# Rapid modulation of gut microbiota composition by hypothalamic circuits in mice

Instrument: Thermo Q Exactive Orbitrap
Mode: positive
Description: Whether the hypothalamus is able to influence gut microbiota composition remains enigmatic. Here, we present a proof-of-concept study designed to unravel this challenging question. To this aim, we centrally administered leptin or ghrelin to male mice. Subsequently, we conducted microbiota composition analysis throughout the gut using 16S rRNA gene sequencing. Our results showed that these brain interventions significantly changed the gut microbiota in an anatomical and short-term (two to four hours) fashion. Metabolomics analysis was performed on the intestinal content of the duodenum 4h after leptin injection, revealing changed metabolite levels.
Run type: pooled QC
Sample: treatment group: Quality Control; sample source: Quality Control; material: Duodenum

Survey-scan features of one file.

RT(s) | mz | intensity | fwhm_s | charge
399 | 298.1142 | 2.6e5 | 13 | -
399 | 782.6038 | 2.2e5 | 13 | 1
399 | 300.1994 | 1.7e5 | 17 | -
399 | 754.5365 | 1.6e5 | 10 | -
399 | 796.5834 | 1.5e5 | 17 | 1
399 | 782.5674 | 1.4e5 | 17 | 1
402 | 358.2694 | 9.7e5 | 13 | -
402 | 700.5268 | 4.7e5 | 10 | -
402 | 728.5573 | 2.6e5 | 13 | 1
402 | 738.5063 | 9.3e4 | 13 | -
402 | 549.3195 | 4.5e4 | 13 | -
406 | 84.0573 | 1.1e6 | 23 | -
406 | 440.3368 | 4.1e5 | 20 | 1
406 | 82.7269 | 3.7e5 | 10 | -
406 | 702.5411 | 8.4e4 | 17 | -
406 | 258.1698 | 6.0e4 | 17 | -
406 | 400.3208 | 4.0e4 | 92 | -
409 | 416.3366 | 6.8e5 | 13 | -
409 | 444.3682 | 4.3e5 | 17 | 1
409 | 730.5361 | 2.5e5 | 13 | -
409 | 414.3211 | 1.0e5 | 13 | -
409 | 730.5714 | 1.0e5 | 13 | -
409 | 758.6031 | 4.6e4 | 20 | -
409 | 425.3368 | 3.7e4 | 76 | -
412 | 83.0578 | 1.2e6 | 59 | -
412 | 772.5835 | 4.7e5 | 13 | 1
412 | 384.2737 | 4.0e5 | 13 | -
412 | 72.0808 | 3.4e5 | 16 | -
412 | 852.5582 | 1.6e5 | 13 | -
412 | 880.5878 | 1.4e5 | 26 | 1
412 | 387.2913 | 7.0e4 | 13 | -
412 | 406.2948 | 4.0e4 | 20 | -
412 | 211.1077 | 2.9e4 | 13 | -
412 | 126.0205 | 2.9e4 | 13 | -
416 | 462.2666 | 7.3e5 | 20 | 1
416 | 536.3241 | 6.8e5 | 23 | 1
416 | 83.0808 | 5.2e5 | 56 | -
416 | 67.0418 | 2.7e5 | 26 | -
416 | 388.3052 | 2.7e5 | 13 | -
416 | 316.2117 | 2.4e5 | 13 | -
416 | 133.3296 | 2.2e5 | 23 | -
416 | 593.3333 | 1.7e5 | 13 | -
416 | 392.2542 | 1.6e5 | 10 | -
416 | 83.0541 | 1.1e5 | 39 | -
416 | 226.6582 | 6.5e4 | 20 | -
416 | 133.5804 | 6.4e4 | 20 | -
416 | 629.3550 | 2.9e4 | 20 | -
419 | 480.2773 | 1.4e6 | 20 | 1
419 | 84.0573 | 1.3e6 | 13 | -
419 | 279.1700 | 1.1e6 | 13 | -
419 | 160.1331 | 9.4e5 | 20 | -
419 | 533.3676 | 5.5e5 | 20 | 1
419 | 533.3593 | 3.9e5 | 23 | -
419 | 358.2583 | 1.3e5 | 13 | -
419 | 533.3915 | 1.3e5 | 20 | -
419 | 216.1594 | 6.8e4 | 26 | -
419 | 325.2928 | 2.6e4 | 69 | -
422 | 531.3094 | 9.7e5 | 13 | 1
422 | 174.1237 | 4.4e5 | 13 | -
422 | 128.1066 | 3.6e5 | 10 | -
422 | 60.0810 | 2.2e5 | 13 | -
422 | 84.0443 | 1.6e5 | 92 | -
422 | 514.2826 | 8.9e4 | 16 | -
422 | 400.2688 | 6.9e4 | 20 | -
422 | 83.0351 | 3.7e4 | 26 | -
425 | 154.0862 | 1.2e6 | 16 | 1
425 | 379.2950 | 1.2e6 | 10 | -
425 | 146.0923 | 1.1e6 | 10 | -
425 | 346.2220 | 4.8e5 | 10 | -
425 | 547.3050 | 3.4e5 | 13 | -
425 | 233.1519 | 3.3e5 | 10 | -
425 | 100.1120 | 2.9e5 | 20 | -
425 | 455.3223 | 2.8e5 | 13 | -
425 | 83.0798 | 2.7e5 | 43 | -
425 | 443.3230 | 1.9e5 | 23 | 1
425 | 206.0846 | 1.7e5 | 23 | -
425 | 167.1178 | 1.2e5 | 26 | -
425 | 489.3071 | 1.1e5 | 13 | -
425 | 83.0471 | 8.8e4 | 20 | -
425 | 156.0654 | 7.2e4 | 16 | -
425 | 83.0749 | 6.5e4 | 40 | -
425 | 107.0604 | 6.4e4 | 52 | -
425 | 83.0728 | 5.2e4 | 59 | -
425 | 294.2270 | 4.7e4 | 33 | -
428 | 376.2252 | 9.9e5 | 13 | 1
428 | 332.2435 | 7.5e5 | 16 | 1
428 | 144.1019 | 6.5e5 | 13 | -
428 | 210.1487 | 6.5e5 | 13 | -
428 | 70.0652 | 6.1e5 | 16 | -
428 | 83.0402 | 5.4e5 | 39 | -
428 | 202.1437 | 4.4e5 | 16 | -
428 | 165.1022 | 3.8e5 | 16 | -
428 | 785.5798 | 3.4e5 | 10 | -
428 | 170.0811 | 2.9e5 | 20 | -
428 | 85.0841 | 2.8e5 | 115 | -
428 | 402.2845 | 2.7e5 | 13 | -
428 | 186.1487 | 2.7e5 | 16 | -
428 | 356.2064 | 2.7e5 | 13 | -
428 | 83.0817 | 2.5e5 | 23 | -
428 | 61.0286 | 1.4e5 | 56 | -
428 | 75.0998 | 1.3e5 | 23 | -
428 | 132.1382 | 1.1e5 | 16 | -
428 | 83.0696 | 9.9e4 | 39 | -
428 | 388.2534 | 9.6e4 | 65 | -
428 | 153.1021 | 8.0e4 | 75 | -
428 | 181.0719 | 6.4e4 | 125 | -
428 | 359.1921 | 6.2e4 | 20 | -
428 | 137.0710 | 4.4e4 | 29 | -
428 | 326.3051 | 4.3e4 | 59 | -
428 | 99.0552 | 3.8e4 | 33 | -
428 | 195.1491 | 3.0e4 | 29 | -
432 | 130.1590 | 1.7e6 | 62 | -
432 | 549.3203 | 7.8e5 | 13 | 1
432 | 79.0291 | 5.0e5 | 26 | -
432 | 429.3066 | 4.2e5 | 16 | 1
432 | 302.1959 | 3.4e5 | 16 | -
432 | 192.1594 | 3.1e5 | 13 | -
432 | 237.1231 | 3.0e5 | 10 | -
432 | 310.1467 | 1.6e5 | 13 | -
432 | 173.0921 | 1.6e5 | 65 | -
432 | 129.1021 | 1.5e5 | 69 | -
432 | 168.1382 | 1.3e5 | 13 | -
432 | 330.2273 | 1.3e5 | 36 | -
432 | 83.0522 | 1.1e5 | 46 | -
432 | 227.1752 | 8.3e4 | 46 | -
432 | 167.0563 | 8.1e4 | 111 | -
432 | 199.1804 | 7.7e4 | 23 | -
432 | 112.1120 | 7.3e4 | 16 | -
432 | 521.5117 | 7.0e4 | 46 | -
432 | 290.1595 | 6.1e4 | 16 | -
432 | 195.1129 | 5.2e4 | 36 | -
432 | 172.1079 | 5.1e4 | 23 | -
432 | 95.0566 | 5.1e4 | 23 | -
432 | 243.1700 | 4.6e4 | 16 | -
432 | 331.2832 | 4.2e4 | 36 | -
432 | 476.3059 | 3.9e4 | 23 | -
432 | 284.2944 | 3.8e4 | 40 | -
432 | 97.0396 | 3.3e4 | 95 | -
435 | 441.3068 | 1.3e6 | 16 | 1
435 | 836.5428 | 6.3e5 | 10 | -
435 | 158.0964 | 5.8e5 | 13 | -
435 | 247.1650 | 5.3e5 | 16 | -
435 | 170.0963 | 4.7e5 | 13 | -
435 | 230.1385 | 4.1e5 | 16 | -
435 | 288.1914 | 2.3e5 | 13 | -
435 | 270.1332 | 2.0e5 | 42 | -
435 | 226.1184 | 1.1e5 | 82 | -
435 | 174.1124 | 9.3e4 | 20 | -
435 | 228.1956 | 8.3e4 | 75 | -
435 | 124.0869 | 5.6e4 | 20 | -
435 | 117.1022 | 5.4e4 | 46 | -
435 | 373.2441 | 4.9e4 | 13 | -
435 | 141.0658 | 4.4e4 | 36 | -
438 | 148.0426 | 1.7e6 | 62 | -
438 | 102.0662 | 1.5e6 | 13 | -
438 | 514.1598 | 9.1e5 | 13 | -
438 | 812.5432 | 8.8e5 | 10 | 1
438 | 118.1226 | 8.8e5 | 23 | -
438 | 350.1011 | 7.9e5 | 13 | -
438 | 130.0498 | 5.9e5 | 88 | -
438 | 475.2913 | 4.0e5 | 13 | -
438 | 113.0345 | 3.7e5 | 23 | -
438 | 102.0549 | 3.1e5 | 105 | -
438 | 174.1488 | 3.1e5 | 20 | -
438 | 152.0498 | 2.1e5 | 46 | -
438 | 202.0974 | 1.6e5 | 13 | -
438 | 354.3363 | 1.4e5 | 196 | -
438 | 369.3511 | 1.0e5 | 135 | -
438 | 515.2826 | 9.9e4 | 13 | -
438 | 115.0502 | 9.6e4 | 68 | -
438 | 346.2332 | 9.3e4 | 20 | -
438 | 213.1595 | 8.2e4 | 36 | -
438 | 150.0384 | 7.4e4 | 36 | -
438 | 355.2837 | 7.3e4 | 46 | -
438 | 135.0915 | 6.5e4 | 29 | -
438 | 239.1486 | 6.3e4 | 39 | -
438 | 222.1344 | 5.7e4 | 29 | -
438 | 428.2134 | 5.7e4 | 16 | -
438 | 72.0444 | 5.0e4 | 39 | -
438 | 263.2366 | 4.3e4 | 56 | -
442 | 265.1544 | 1.4e6 | 10 | -
442 | 84.0574 | 1.1e6 | 16 | -
442 | 138.0427 | 9.8e5 | 16 | -
442 | 378.2383 | 6.9e5 | 13 | -
442 | 220.1079 | 5.1e5 | 13 | -
442 | 137.0513 | 3.7e5 | 10 | -
442 | 62.0432 | 1.2e5 | 39 | -
442 | 400.2185 | 7.5e4 | 13 | -
442 | 170.0923 | 6.3e4 | 36 | -
445 | 112.0505 | 5.2e5 | 16 | -
445 | 235.1109 | 4.1e5 | 20 | -
445 | 83.0407 | 3.6e5 | 16 | -
445 | 99.0917 | 1.6e5 | 13 | -
445 | 84.0662 | 1.5e5 | 20 | -
445 | 410.2095 | 1.5e5 | 16 | -
445 | 269.1072 | 1.0e5 | 29 | -
445 | 156.0720 | 4.7e4 | 56 | -
448 | 102.0661 | 1.0e6 | 23 | -
448 | 152.0705 | 4.7e5 | 13 | -
448 | 302.1957 | 4.4e5 | 13 | -
448 | 505.1925 | 3.9e5 | 13 | -
448 | 151.0865 | 3.4e5 | 13 | -
448 | 210.1123 | 1.9e5 | 26 | -
448 | 528.3750 | 1.6e5 | 10 | -
448 | 187.1077 | 1.5e5 | 62 | -
448 | 540.3753 | 1.2e5 | 23 | -
448 | 96.0443 | 1.1e5 | 46 | -
448 | 461.2781 | 8.4e4 | 10 | -
448 | 169.1334 | 8.1e4 | 26 | -
451 | 86.0963 | 1.5e6 | 16 | -
451 | 222.0970 | 1.0e6 | 13 | -
451 | 204.0865 | 8.0e5 | 10 | -
451 | 72.0808 | 6.2e5 | 42 | -
451 | 88.1120 | 4.8e5 | 62 | -
451 | 162.0582 | 4.2e5 | 39 | -
451 | 514.3016 | 2.5e5 | 20 | -
451 | 215.1389 | 2.5e5 | 29 | -
451 | 144.0655 | 1.9e5 | 85 | -
451 | 387.2598 | 1.9e5 | 16 | -
451 | 148.0968 | 1.9e5 | 26 | -
451 | 126.0549 | 1.7e5 | 33 | -
451 | 219.1364 | 1.7e5 | 26 | -
451 | 152.1069 | 1.7e5 | 13 | -
451 | 136.0756 | 1.5e5 | 20 | -
451 | 85.0281 | 1.4e5 | 20 | -
451 | 132.0768 | 9.0e4 | 55 | -
451 | 114.0549 | 8.3e4 | 82 | -
451 | 181.0971 | 8.1e4 | 20 | -
451 | 182.0811 | 7.5e4 | 42 | -
451 | 161.0920 | 5.4e4 | 39 | -
451 | 147.9836 | 5.0e4 | 46 | -
451 | 166.0975 | 4.6e4 | 26 | -
455 | 144.0805 | 1.5e6 | 13 | -
455 | 362.2091 | 9.3e5 | 20 | 1
455 | 279.0794 | 7.6e5 | 20 | -
455 | 374.2532 | 6.0e5 | 16 | 1
455 | 73.0761 | 5.3e5 | 13 | -
455 | 416.3004 | 5.1e5 | 10 | -
455 | 104.1069 | 3.0e5 | 65 | -
455 | 86.0599 | 2.6e5 | 65 | -
455 | 439.2907 | 2.6e5 | 23 | -
455 | 124.0757 | 2.2e5 | 16 | -
455 | 342.1907 | 2.0e5 | 13 | -
455 | 586.3591 | 1.5e5 | 20 | 1
455 | 168.0655 | 9.5e4 | 13 | -
455 | 180.1017 | 8.6e4 | 55 | -
455 | 400.3204 | 5.1e4 | 26 | -
458 | 526.2925 | 1.3e6 | 10 | -
458 | 464.3132 | 1.1e6 | 10 | -
458 | 70.0652 | 2.3e5 | 20 | -
458 | 532.2935 | 1.9e5 | 23 | -
458 | 500.3042 | 1.6e5 | 16 | -
458 | 330.1906 | 1.4e5 | 16 | -
458 | 186.1238 | 1.3e5 | 13 | -
458 | 110.0600 | 9.5e4 | 42 | -
458 | 256.1751 | 9.5e4 | 39 | -
458 | 122.0600 | 8.2e4 | 72 | -
458 | 81.0253 | 5.9e4 | 131 | -
461 | 342.2383 | 1.5e6 | 16 | 1
461 | 304.2114 | 1.1e6 | 13 | -
461 | 415.2910 | 1.1e6 | 20 | -
461 | 83.0577 | 1.0e6 | 23 | -
461 | 88.0757 | 1.0e6 | 42 | -
461 | 104.0705 | 8.2e5 | 62 | -
461 | 142.0263 | 4.0e5 | 16 | -
461 | 141.1133 | 3.9e5 | 23 | -
461 | 60.0810 | 3.6e5 | 42 | -
461 | 304.1023 | 3.2e5 | 16 | -
461 | 74.0600 | 2.7e5 | 85 | -
461 | 115.0865 | 2.1e5 | 68 | -
461 | 514.3595 | 2.1e5 | 23 | -
461 | 195.1227 | 1.8e5 | 62 | -
461 | 306.2787 | 1.6e5 | 65 | -
461 | 145.1334 | 1.6e5 | 42 | -
461 | 209.0920 | 1.3e5 | 39 | -
461 | 332.2172 | 1.2e5 | 32 | -
461 | 103.9552 | 1.1e5 | 39 | -
461 | 604.3165 | 8.8e4 | 13 | -
461 | 444.2955 | 8.6e4 | 20 | -
461 | 124.0869 | 8.4e4 | 26 | -
461 | 212.1491 | 8.1e4 | 59 | -
461 | 140.0705 | 6.6e4 | 75 | -
461 | 159.1241 | 6.3e4 | 32 | -
461 | 126.0913 | 5.7e4 | 39 | -
461 | 105.9534 | 5.3e4 | 42 | -
461 | 109.5216 | 5.3e4 | 59 | -
464 | 376.2226 | 8.0e5 | 13 | -
464 | 508.3396 | 7.5e5 | 20 | -
464 | 768.5529 | 5.4e5 | 13 | 1
464 | 348.1945 | 3.8e5 | 19 | -
464 | 83.0800 | 3.3e5 | 26 | -
464 | 171.1491 | 2.3e5 | 62 | -
464 | 141.1023 | 2.2e5 | 39 | -
464 | 445.2476 | 1.9e5 | 10 | -
464 | 194.0481 | 1.9e5 | 19 | -
464 | 125.0709 | 1.8e5 | 36 | -
464 | 127.0866 | 1.6e5 | 68 | -
464 | 459.3168 | 1.5e5 | 13 | -
464 | 102.1277 | 1.5e5 | 36 | -
464 | 288.1800 | 1.4e5 | 29 | -
464 | 131.1623 | 1.3e5 | 62 | -
464 | 201.1232 | 1.3e5 | 68 | -
464 | 282.2789 | 1.2e5 | 62 | -
464 | 195.0877 | 1.2e5 | 49 | -
464 | 402.2844 | 1.2e5 | 16 | -
464 | 69.0448 | 1.1e5 | 39 | -
464 | 158.1175 | 9.8e4 | 59 | -
464 | 357.3553 | 9.8e4 | 138 | -
464 | 501.2661 | 9.5e4 | 33 | -
464 | 131.5334 | 9.3e4 | 42 | -
464 | 153.0658 | 8.7e4 | 62 | -
464 | 182.1539 | 8.2e4 | 49 | -
464 | 377.3238 | 8.2e4 | 49 | -
464 | 152.0818 | 7.9e4 | 65 | -
464 | 67.0292 | 7.9e4 | 98 | -
464 | 117.0658 | 7.0e4 | 68 | -
464 | 310.1759 | 6.9e4 | 20 | -
464 | 130.5332 | 6.8e4 | 69 | -
464 | 213.1232 | 6.6e4 | 62 | -
464 | 83.0695 | 6.4e4 | 69 | -
464 | 267.1713 | 5.5e4 | 52 | -
468 | 160.1386 | 1.5e6 | 16 | -
468 | 188.1279 | 1.4e6 | 13 | -
468 | 84.0574 | 1.3e6 | 29 | -
468 | 83.0633 | 1.2e6 | 20 | -
468 | 160.1869 | 9.5e5 | 13 | -
468 | 413.2753 | 7.1e5 | 13 | -
468 | 160.0776 | 6.9e5 | 13 | -
468 | 204.1229 | 4.7e5 | 16 | -
468 | 274.1757 | 3.0e5 | 16 | -
468 | 447.2627 | 2.3e5 | 13 | -
468 | 83.0651 | 1.7e5 | 43 | -
468 | 101.0709 | 1.5e5 | 125 | -
468 | 371.3265 | 1.4e5 | 20 | -
468 | 111.0553 | 1.3e5 | 62 | -
468 | 230.1862 | 9.9e4 | 19 | -
468 | 157.0972 | 8.5e4 | 46 | -
468 | 143.1179 | 8.2e4 | 59 | -
468 | 178.1225 | 8.1e4 | 26 | -
468 | 310.3100 | 7.4e4 | 49 | -
468 | 208.1193 | 7.3e4 | 52 | -
468 | 127.0502 | 6.8e4 | 131 | -
471 | 160.1243 | 1.4e6 | 13 | -
471 | 233.1493 | 1.1e6 | 13 | -
471 | 160.1881 | 9.4e5 | 13 | -
471 | 160.0806 | 6.1e5 | 10 | -
471 | 146.1175 | 6.0e5 | 23 | -
471 | 160.1208 | 4.3e5 | 13 | -
471 | 101.0597 | 3.7e5 | 13 | -
471 | 394.1796 | 3.2e5 | 13 | -
471 | 70.0652 | 3.0e5 | 20 | -
471 | 360.1941 | 1.4e5 | 16 | -
471 | 230.1518 | 1.3e5 | 13 | -
471 | 476.2761 | 1.3e5 | 13 | -
471 | 459.2631 | 1.2e5 | 26 | -
471 | 126.0661 | 9.5e4 | 72 | -
471 | 125.1073 | 8.9e4 | 42 | -
471 | 256.2632 | 7.8e4 | 36 | -
471 | 171.0764 | 6.5e4 | 29 | -
471 | 137.0710 | 5.0e4 | 23 | -
474 | 83.0578 | 1.1e6 | 56 | -
474 | 206.0446 | 9.9e5 | 10 | -
474 | 435.2598 | 7.6e5 | 13 | -
474 | 343.2950 | 6.7e5 | 13 | -
474 | 64.0160 | 4.5e5 | 26 | -
474 | 449.2754 | 4.4e5 | 10 | -
474 | 128.0818 | 3.5e5 | 16 | -
474 | 395.2899 | 3.1e5 | 13 | -
474 | 83.0558 | 2.2e5 | 26 | -
474 | 360.2022 | 1.6e5 | 10 | -
474 | 171.1128 | 1.3e5 | 19 | -
474 | 82.0526 | 1.1e5 | 68 | -
474 | 169.0971 | 1.1e5 | 59 | -
474 | 168.1230 | 9.8e4 | 29 | -
474 | 500.3437 | 9.7e4 | 26 | -
474 | 117.0739 | 8.8e4 | 78 | -
474 | 170.1174 | 8.4e4 | 46 | -
474 | 184.9854 | 7.8e4 | 46 | -
474 | 112.0869 | 6.7e4 | 19 | -
477 | 316.1750 | 1.3e6 | 13 | -
477 | 401.2754 | 1.1e6 | 13 | -
477 | 182.9850 | 9.9e5 | 46 | -
477 | 83.0581 | 9.3e5 | 33 | -
477 | 110.0200 | 8.4e5 | 49 | -
477 | 79.0291 | 6.2e5 | 52 | -
477 | 138.0913 | 5.4e5 | 13 | -
477 | 141.1135 | 4.8e5 | 16 | -
477 | 88.0392 | 4.6e5 | 62 | -
477 | 60.0811 | 4.4e5 | 20 | -
477 | 105.0423 | 3.5e5 | 36 | -
477 | 425.2752 | 3.1e5 | 10 | -
477 | 79.9898 | 1.9e5 | 46 | -
477 | 194.1174 | 1.8e5 | 55 | -
477 | 121.0648 | 1.8e5 | 19 | -
477 | 61.0287 | 1.7e5 | 49 | -
477 | 185.1284 | 1.7e5 | 23 | -
477 | 122.0270 | 1.6e5 | 46 | -
477 | 113.0709 | 1.4e5 | 68 | -
477 | 128.0705 | 1.2e5 | 59 | -
477 | 197.0008 | 1.2e5 | 43 | -
